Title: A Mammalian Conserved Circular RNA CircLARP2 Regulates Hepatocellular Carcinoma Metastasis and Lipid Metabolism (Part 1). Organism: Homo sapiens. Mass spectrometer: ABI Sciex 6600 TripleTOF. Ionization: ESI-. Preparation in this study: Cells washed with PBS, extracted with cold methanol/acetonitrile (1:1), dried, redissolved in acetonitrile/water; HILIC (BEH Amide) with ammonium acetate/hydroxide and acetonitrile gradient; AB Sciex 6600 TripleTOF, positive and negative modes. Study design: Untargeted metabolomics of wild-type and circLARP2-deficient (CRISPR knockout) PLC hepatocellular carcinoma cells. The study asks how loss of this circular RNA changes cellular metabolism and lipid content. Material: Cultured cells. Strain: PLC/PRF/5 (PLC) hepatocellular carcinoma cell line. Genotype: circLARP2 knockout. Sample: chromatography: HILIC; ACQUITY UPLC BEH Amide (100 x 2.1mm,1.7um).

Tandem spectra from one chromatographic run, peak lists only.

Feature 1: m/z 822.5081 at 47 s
(820.554 7)
(820.510 9)
(819.593 7)
(819.508 100)
(816.928 4)
(772.570 11)
(771.563 4)
(770.611 2)
(770.552 15)
(769.566 2)
(769.546 2)
(748.522 2)
(746.566 4)
(746.474 2)
(745.557 49)
(744.556 2)
(744.533 4)
(742.541 2)
(642.476 2)
(353.040 2)
(330.237 2)
(329.232 2)
(327.238 7)
(303.235 2)
(282.258 4)
(281.250 14)
(119.948 4)
(61.992 48)

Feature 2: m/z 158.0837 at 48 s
(130.068 100)
(129.067 8)
(129.060 38)
(128.058 38)

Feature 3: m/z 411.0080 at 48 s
(375.026 100)
(362.228 10)
(362.207 5)
(353.042 55)
(325.185 5)
(255.230 5)
(155.995 5)
(96.957 5)
(93.036 5)
(79.952 5)
(59.014 5)

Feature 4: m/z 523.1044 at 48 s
(393.045 12)
(393.000 12)
(375.037 58)
(371.053 100)
(353.045 46)
(353.013 12)
(325.193 12)
(146.965 12)
(61.986 12)

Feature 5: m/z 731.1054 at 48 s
(731.094 100)
(728.710 11)
(699.536 11)
(699.503 11)
(699.477 11)
(698.589 11)
(698.537 45)
(698.444 11)
(644.462 11)
(536.484 11)
(462.271 11)
(375.024 22)
(371.056 11)
(355.065 11)
(355.049 45)
(355.036 22)
(354.044 11)
(354.028 11)
(353.048 85)
(287.132 11)
(282.255 11)
(281.248 56)
(279.230 11)
(269.248 22)
(268.230 11)
(267.230 22)
(255.237 22)
(253.223 22)

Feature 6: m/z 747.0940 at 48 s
(747.089 46)
(731.547 10)
(731.509 10)
(673.519 19)
(437.280 10)
(436.299 10)
(436.276 19)
(418.269 10)
(375.026 10)
(371.056 30)
(371.034 10)
(355.070 10)
(354.052 14)
(353.053 100)
(328.236 50)
(327.226 59)
(309.158 5)
(284.270 5)
(284.258 5)
(284.237 14)
(283.248 24)
(282.248 19)
(281.246 14)
(256.234 5)
(255.230 19)
(253.216 5)
(204.179 5)
(178.170 5)

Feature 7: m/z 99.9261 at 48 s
(42.003 100)
(41.998 50)

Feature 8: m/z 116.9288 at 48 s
(99.926 100)

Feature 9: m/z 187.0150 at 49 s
(160.032 2)
(143.046 5)
(115.021 100)
(107.049 28)
(97.998 2)
(79.961 2)
(71.011 2)
(59.010 2)
(58.965 2)
(43.001 26)

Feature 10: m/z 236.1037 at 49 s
(218.087 20)
(192.105 20)
(187.048 40)
(177.104 20)
(177.100 80)
(149.091 20)
(148.053 60)
(143.049 20)
(116.054 60)
(115.018 80)
(80.967 20)
(79.958 100)
(63.961 100)
(61.991 20)

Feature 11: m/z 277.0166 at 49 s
(197.066 2)
(197.056 2)
(182.062 2)
(155.994 4)
(139.992 2)
(129.052 2)
(121.032 2)
(120.020 4)
(93.034 100)
(80.967 4)
(79.960 8)
(77.043 4)
(59.019 6)
(59.009 2)
(41.007 2)

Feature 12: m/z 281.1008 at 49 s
(277.013 1)
(271.162 1)
(253.157 3)
(241.074 3)
(226.978 1)
(205.158 1)
(199.139 1)
(196.010 3)
(195.996 1)
(180.048 1)
(169.043 1)
(167.036 1)
(160.037 1)
(153.051 1)
(151.041 6)
(149.026 1)
(149.021 3)
(129.055 100)
(116.072 1)
(112.984 1)
(96.961 20)
(93.036 6)
(85.065 3)
(80.965 3)
(79.957 13)
(68.996 3)
(61.985 3)
(41.999 1)

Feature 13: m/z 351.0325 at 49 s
(351.030 100)
(314.971 1)
(287.070 9)
(286.061 2)
(285.052 1)
(285.031 1)
(281.262 1)
(281.250 3)
(271.234 1)
(270.066 2)
(269.047 1)
(255.236 10)
(236.097 1)
(221.163 1)
(221.150 1)
(217.067 1)
(211.046 2)
(171.147 1)
(169.045 1)
(151.038 1)
(129.055 11)
(96.962 4)
(80.965 1)
(79.953 2)
(61.985 1)

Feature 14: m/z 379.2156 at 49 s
(379.214 4)
(354.051 3)
(353.042 100)
(325.061 1)
(299.260 1)
(299.250 3)
(289.075 3)
(287.067 1)
(283.264 5)
(273.088 5)
(272.079 1)
(271.063 2)
(245.096 3)
(243.091 1)
(243.078 2)
(197.058 1)
(195.045 6)
(181.062 1)
(180.060 1)
(156.993 1)
(96.961 5)
(93.036 10)
(80.963 2)
(79.956 2)

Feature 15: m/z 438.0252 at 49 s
(379.203 1)
(376.028 1)
(375.034 12)
(354.054 5)
(353.044 100)
(351.965 1)
(289.097 1)
(283.261 2)
(245.100 1)
(93.034 1)
(79.962 1)

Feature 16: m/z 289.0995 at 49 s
(270.066 33)
(223.031 33)
(223.022 100)
(171.061 67)
(157.128 33)
(157.121 100)
(143.101 33)
(137.033 33)
(137.022 33)
(128.052 33)
(109.037 33)
(96.962 33)
(74.005 100)
(71.990 33)
(59.014 33)

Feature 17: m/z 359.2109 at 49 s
(298.983 100)
(129.054 100)
(59.010 100)

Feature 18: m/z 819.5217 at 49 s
(819.527 100)
(816.898 2)
(770.582 2)
(770.555 4)
(769.545 2)
(760.520 2)
(746.542 2)
(745.548 40)
(744.551 4)
(744.524 2)
(481.296 2)
(375.238 6)
(375.023 19)
(327.225 12)
(283.242 4)
(282.243 2)
(281.252 11)
(271.077 4)
(255.243 2)
(255.232 6)
(243.072 2)
(61.990 14)

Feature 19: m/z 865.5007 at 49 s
(865.500 100)
(862.778 2)
(820.581 2)
(820.541 5)
(820.489 7)
(820.440 2)
(819.599 9)
(819.567 9)
(819.507 69)
(792.540 5)
(791.583 2)
(791.548 5)
(791.504 2)
(745.552 27)
(744.559 5)
(463.222 2)
(375.037 2)
(328.248 2)
(328.235 5)
(327.235 18)
(283.238 5)
(282.248 5)
(281.250 7)
(255.232 2)
(191.175 2)
(61.982 2)

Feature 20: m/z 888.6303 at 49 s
(888.628 100)
(866.534 4)
(866.509 5)
(866.480 2)
(865.554 2)
(865.508 22)
(865.434 2)
(820.517 2)
(819.575 2)
(819.519 16)
(791.544 4)
(745.564 5)
(744.555 16)
(730.554 1)
(717.502 1)
(716.509 13)
(716.456 1)
(673.459 1)
(428.192 1)
(417.232 1)
(327.228 4)
(283.245 2)
(281.248 2)
(253.215 1)
(157.121 1)
(130.066 1)
(130.053 2)
(129.057 96)

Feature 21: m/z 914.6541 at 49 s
(914.656 48)
(889.684 4)
(889.626 2)
(889.584 2)
(888.624 38)
(888.532 2)
(888.494 2)
(865.484 4)
(819.547 2)
(819.511 2)
(770.613 4)
(770.570 10)
(746.465 2)
(744.582 10)
(744.543 8)
(742.551 2)
(742.532 8)
(742.486 2)
(716.547 2)
(716.517 2)
(716.502 4)
(699.494 2)
(157.121 4)
(130.057 4)
(129.055 100)

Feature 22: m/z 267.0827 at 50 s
(182.098 33)
(171.138 33)
(129.057 67)
(119.046 33)
(115.042 67)
(115.004 33)
(112.984 33)
(98.956 67)
(96.961 100)
(81.950 33)
(74.007 33)
(71.051 33)
(61.988 33)
(59.015 33)

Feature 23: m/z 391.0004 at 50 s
(271.072 14)
(255.221 14)
(192.051 14)
(129.052 28)
(96.958 14)
(74.012 14)
(74.005 28)
(59.013 100)

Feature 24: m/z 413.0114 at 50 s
(391.272 11)
(391.244 11)
(390.994 23)
(377.029 23)
(377.010 23)
(376.047 11)
(375.029 57)
(374.991 11)
(356.064 11)
(355.081 23)
(355.059 100)
(355.038 84)
(353.045 46)
(303.130 11)
(273.086 11)
(119.945 11)

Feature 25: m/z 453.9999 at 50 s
(433.316 14)
(433.299 5)
(415.317 9)
(415.285 5)
(391.011 5)
(390.994 9)
(375.032 5)
(374.240 5)
(354.043 9)
(353.050 100)
(352.029 5)
(281.121 9)
(129.054 14)
(61.988 5)

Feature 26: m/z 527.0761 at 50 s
(377.021 18)
(376.036 18)
(375.059 9)
(375.037 100)
(375.004 27)
(355.057 27)
(353.050 18)
(282.253 9)
(157.121 9)
(61.986 9)

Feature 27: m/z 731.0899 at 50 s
(731.098 48)
(671.518 6)
(527.271 6)
(376.025 17)
(375.023 17)
(355.049 23)
(355.028 6)
(354.057 17)
(354.030 17)
(353.058 100)
(353.010 6)
(281.243 6)
(267.225 6)
(255.232 6)
(255.221 6)

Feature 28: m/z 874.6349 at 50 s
(874.632 72)
(800.548 20)
(800.504 10)
(773.542 10)
(744.536 5)
(731.573 5)
(731.523 5)
(731.474 5)
(731.094 15)
(730.604 5)
(730.577 10)
(730.528 15)
(730.505 5)
(722.499 5)
(716.510 10)
(716.465 5)
(702.527 5)
(702.482 10)
(355.036 10)
(353.071 5)
(353.042 10)
(281.241 5)
(253.216 5)
(129.057 100)
(116.928 10)
(115.038 10)
(114.932 5)
(112.988 5)

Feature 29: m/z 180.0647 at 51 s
(151.031 1)
(148.041 6)
(133.017 2)
(108.046 1)
(106.041 1)
(92.050 5)
(79.957 100)
(77.038 1)
(63.961 1)
(61.991 3)

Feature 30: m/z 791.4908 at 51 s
(791.489 78)
(742.532 9)
(732.485 4)
(718.546 7)
(718.516 4)
(717.522 100)
(716.513 13)
(714.525 4)
(485.284 4)
(485.166 4)
(481.299 4)
(480.307 9)
(463.220 4)
(329.239 4)
(328.228 9)
(327.233 14)
(303.240 4)
(284.265 5)
(283.254 4)
(283.240 5)
(282.264 4)
(281.243 4)
(255.234 7)
(254.216 5)
(253.216 11)
(61.993 7)
(61.985 4)
(59.014 4)

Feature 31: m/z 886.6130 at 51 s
(883.764 2)
(801.582 2)
(792.561 5)
(792.517 4)
(792.458 2)
(791.549 24)
(791.509 17)
(791.481 22)
(791.402 2)
(744.536 2)
(743.532 2)
(742.552 14)
(742.513 10)
(718.538 4)
(717.526 20)
(716.521 2)
(714.503 2)
(537.259 2)
(328.230 2)
(327.226 4)
(283.257 2)
(253.209 2)
(152.980 2)
(146.959 2)
(130.055 2)
(129.054 100)
(119.948 4)

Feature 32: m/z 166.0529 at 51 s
(136.042 33)
(121.026 33)
(120.018 33)
(108.050 67)
(107.037 67)
(92.027 67)
(82.040 67)
(79.960 67)
(61.988 100)
(45.991 33)
(41.997 67)

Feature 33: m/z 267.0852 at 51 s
(179.086 67)
(129.057 67)
(115.039 100)
(98.958 67)
(96.959 33)
(80.968 33)
(59.010 33)

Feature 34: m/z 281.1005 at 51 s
(271.164 1)
(241.080 2)
(237.039 1)
(210.983 1)
(196.006 1)
(169.034 1)
(153.048 1)
(151.036 6)
(143.108 1)
(129.054 100)
(112.994 2)
(110.979 1)
(96.963 8)
(95.949 1)
(85.071 1)
(85.026 1)
(79.960 6)
(68.995 1)
(61.986 1)

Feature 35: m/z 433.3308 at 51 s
(433.334 2)
(415.322 2)
(376.036 2)
(354.048 2)
(353.047 100)
(338.014 1)
(325.043 1)
(311.039 1)
(289.087 4)
(287.065 1)
(282.104 1)
(281.099 2)
(273.091 10)
(272.098 1)
(272.084 2)
(271.079 3)
(245.100 1)
(231.080 1)
(209.121 1)
(197.068 1)
(195.047 3)
(184.056 2)
(153.053 1)
(151.041 1)
(129.057 7)
(93.033 8)
(79.956 3)
(59.015 1)

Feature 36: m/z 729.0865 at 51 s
(729.077 45)
(415.314 3)
(376.025 3)
(375.031 22)
(354.070 3)
(354.041 3)
(353.050 100)
(282.255 6)
(281.226 3)
(253.200 3)

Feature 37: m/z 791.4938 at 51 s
(791.497 25)
(774.531 13)
(774.499 6)
(773.600 4)
(773.534 100)
(742.524 4)
(718.519 4)
(717.514 37)
(717.472 4)
(716.509 4)
(481.314 2)
(480.310 2)
(417.232 2)
(353.050 4)
(353.029 2)
(329.244 2)
(328.240 6)
(327.230 8)
(284.248 2)
(283.268 4)
(283.259 4)
(283.228 2)
(282.255 6)
(281.243 12)
(255.223 2)
(254.214 2)
(253.218 10)
(61.984 2)

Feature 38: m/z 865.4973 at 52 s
(865.504 100)
(792.493 7)
(791.552 26)
(791.497 28)
(791.465 13)
(789.055 3)
(774.550 3)
(774.507 3)
(773.534 29)
(773.452 3)
(742.501 3)
(717.536 28)
(716.490 3)
(688.559 3)
(463.216 3)
(438.938 3)
(328.230 7)
(327.230 13)
(327.215 10)
(283.257 7)
(283.233 3)
(282.262 3)
(282.248 3)
(253.213 7)
(162.943 3)
(152.990 3)
(129.049 3)
(61.990 7)

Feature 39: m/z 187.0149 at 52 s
(160.016 3)
(143.053 5)
(129.047 3)
(115.019 100)
(107.053 34)
(99.079 3)
(79.960 5)
(79.952 3)
(71.011 5)
(59.014 3)
(58.967 5)
(43.001 13)

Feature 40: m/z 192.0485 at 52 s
(117.035 5)
(115.018 7)
(107.049 2)
(91.054 2)
(74.008 100)
(71.989 24)
(61.987 5)
(59.015 2)

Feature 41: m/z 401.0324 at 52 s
(375.023 37)
(357.053 7)
(330.040 7)
(329.053 100)
(329.012 7)
(311.036 4)
(301.042 4)
(287.134 7)
(271.088 7)
(271.074 7)
(262.029 7)
(261.020 4)
(255.113 4)
(255.093 4)
(249.103 4)
(249.089 7)
(247.077 11)
(235.077 4)
(169.094 7)
(156.996 4)
(129.059 7)
(96.962 11)
(94.980 4)
(80.967 11)
(79.958 11)
(61.988 4)
(59.016 7)
(41.999 4)

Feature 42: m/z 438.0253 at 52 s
(376.033 1)
(375.029 15)
(354.054 5)
(353.044 100)
(93.033 1)

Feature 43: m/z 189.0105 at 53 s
(117.022 100)
(109.025 100)
(79.957 100)

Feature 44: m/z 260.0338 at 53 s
(205.843 67)
(139.997 33)
(127.990 67)
(116.923 33)
(96.956 33)
(83.022 33)
(79.958 33)
(74.988 33)
(57.977 100)
(41.998 67)

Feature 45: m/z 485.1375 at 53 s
(403.210 4)
(377.018 4)
(375.026 13)
(357.032 4)
(355.054 9)
(353.047 13)
(344.099 9)
(311.068 4)
(289.099 9)
(193.051 4)
(192.049 100)
(174.054 4)
(171.066 9)
(129.054 18)
(80.914 4)
(74.010 22)
(59.014 4)

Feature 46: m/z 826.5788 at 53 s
(777.541 33)
(776.546 33)
(776.515 33)
(774.578 67)
(774.539 67)
(753.569 33)
(752.582 100)
(752.547 100)
(752.524 33)
(752.509 33)
(744.547 33)
(730.562 33)
(485.287 100)
(485.253 33)
(485.163 33)
(462.292 33)
(303.240 33)
(303.223 33)
(192.049 67)

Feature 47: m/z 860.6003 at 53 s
(860.588 33)
(857.919 2)
(827.564 3)
(827.483 2)
(826.606 2)
(826.561 2)
(826.517 3)
(786.591 2)
(786.567 2)
(786.543 2)
(776.530 2)
(775.528 2)
(752.559 3)
(752.528 2)
(744.547 2)
(716.509 10)
(716.479 3)
(688.556 3)
(688.530 2)
(688.497 2)
(353.044 2)
(255.227 2)
(130.057 2)
(129.055 100)

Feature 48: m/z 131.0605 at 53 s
(100.933 100)
(61.990 33)

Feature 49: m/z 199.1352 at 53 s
(116.934 100)

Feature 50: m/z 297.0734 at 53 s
(293.187 7)
(293.165 7)
(236.108 37)
(221.161 100)
(220.146 80)
(193.166 7)
(192.121 15)
(183.011 15)
(177.093 7)
(158.056 7)
(148.053 15)
(136.091 7)
(132.048 7)
(129.052 43)
(118.989 7)
(96.959 15)

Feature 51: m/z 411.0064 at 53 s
(375.026 15)
(354.046 4)
(353.050 100)
(351.947 1)
(325.053 1)
(289.085 3)
(273.088 9)
(272.082 1)
(271.081 2)
(271.067 2)
(195.049 4)
(93.034 7)
(80.967 1)
(79.956 2)
